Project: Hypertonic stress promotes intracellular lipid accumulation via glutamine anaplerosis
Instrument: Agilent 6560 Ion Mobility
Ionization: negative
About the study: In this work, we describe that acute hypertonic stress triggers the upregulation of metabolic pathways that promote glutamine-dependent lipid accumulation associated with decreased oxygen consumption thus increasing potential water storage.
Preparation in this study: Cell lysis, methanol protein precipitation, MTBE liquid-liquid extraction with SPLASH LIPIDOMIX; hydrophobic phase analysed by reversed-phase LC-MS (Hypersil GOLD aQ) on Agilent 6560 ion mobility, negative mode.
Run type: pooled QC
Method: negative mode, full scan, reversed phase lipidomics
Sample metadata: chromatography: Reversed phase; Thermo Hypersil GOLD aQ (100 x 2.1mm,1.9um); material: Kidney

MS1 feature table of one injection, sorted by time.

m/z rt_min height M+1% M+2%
264.991 18.98 1.4e4 - -
265.009 18.98 1.1e4 - -
299.149 18.98 8.1e3 - -
1203.083 18.98 8.0e3 - -
1163.076 19.00 8.4e3 - -
387.014 19.01 1.8e4 - -
535.023 19.01 1.5e4 - -
304.997 19.01 1.4e4 - -
853.052 19.01 1.4e4 - -
815.049 19.01 1.4e4 - -
263.003 19.01 1.3e4 - -
745.779 19.01 8.3e3 - -
413.012 19.03 1.8e4 - -
192.991 19.03 1.6e4 - -
759.043 19.03 1.4e4 - -
369.033 19.03 1.1e4 - -
205.007 19.03 9.2e3 - -
807.047 19.05 1.4e4 - -
267.006 19.05 1.2e4 - -
1425.978 19.05 8.7e3 - -
1167.078 19.05 8.1e3 - -
399.012 19.06 1.7e4 - -
445.014 19.06 1.6e4 - -
254.988 19.06 1.4e4 - -
391.006 19.08 2.1e4 - -
519.023 19.08 1.8e4 - -
274.998 19.08 1.6e4 - -
425.013 19.08 1.4e4 - -
270.998 19.08 1.2e4 - -
1207.079 19.08 7.8e3 - -
257.003 19.10 1.5e4 - -
241.008 19.10 1.5e4 - -
451.019 19.10 1.4e4 - -
295.000 19.11 1.4e4 - -
1073.067 19.11 1.0e4 - -
212.998 19.11 1.0e4 - -
260.995 19.11 9.3e3 - -
349.006 19.13 1.5e4 - -
713.038 19.13 1.3e4 - -
222.999 19.15 1.2e4 - -
877.054 19.16 1.2e4 - -
1099.072 19.16 9.7e3 - -
240.990 19.16 8.6e3 - -
357.004 19.18 1.9e4 - -
673.036 19.18 1.5e4 - -
242.987 19.18 1.4e4 - -
809.047 19.18 1.3e4 - -
1045.063 19.18 1.1e4 - -
243.004 19.18 1.0e4 - -
1059.066 19.18 1.0e4 - -
215.128 19.18 7.9e3 - -
347.008 19.20 1.4e4 - -
571.028 19.20 1.4e4 - -
1175.076 19.20 1.1e4 - -
1174.048 19.20 9.7e3 - -
373.186 19.20 9.2e3 - -
771.046 19.21 1.4e4 - -
176.998 19.21 1.2e4 - -
207.005 19.21 9.8e3 - -
311.004 19.23 1.2e4 - -
421.013 19.25 1.7e4 - -
639.035 19.25 1.5e4 - -
264.996 19.25 1.5e4 - -
327.005 19.25 1.4e4 - -
935.058 19.25 1.1e4 - -
239.004 19.25 7.7e3 - -
1141.077 19.26 8.8e3 - -
304.997 19.28 1.5e4 - -
271.001 19.28 1.1e4 - -
273.009 19.31 1.5e4 - -
637.033 19.31 1.4e4 - -
909.057 19.33 1.2e4 - -
257.139 19.33 8.7e3 - -
215.128 19.33 8.3e3 - -
216.992 19.34 1.4e4 - -
315.008 19.34 1.3e4 - -
299.012 19.34 1.1e4 - -
313.238 19.34 7.9e3 - -
583.029 19.36 1.5e4 - -
1041.068 19.36 9.9e3 - -
527.023 19.38 1.6e4 - -
337.008 19.38 1.4e4 - -
859.052 19.39 1.2e4 - -
273.014 19.41 1.3e4 - -
455.015 19.43 2.2e4 - -
254.987 19.43 1.5e4 - -
615.031 19.44 1.5e4 - -
218.988 19.44 1.3e4 - -
483.018 19.46 1.8e4 - -
705.039 19.46 1.4e4 - -
127.040 19.46 8.3e3 - -
613.029 19.48 1.5e4 - -
523.021 19.48 1.4e4 - -
266.988 19.48 1.2e4 - -
435.014 19.49 1.7e4 - -
186.999 19.49 1.1e4 - -
238.995 19.49 8.4e3 - -
1161.076 19.49 8.0e3 - -
529.025 19.51 1.8e4 - -
994.936 19.51 1.5e4 - -
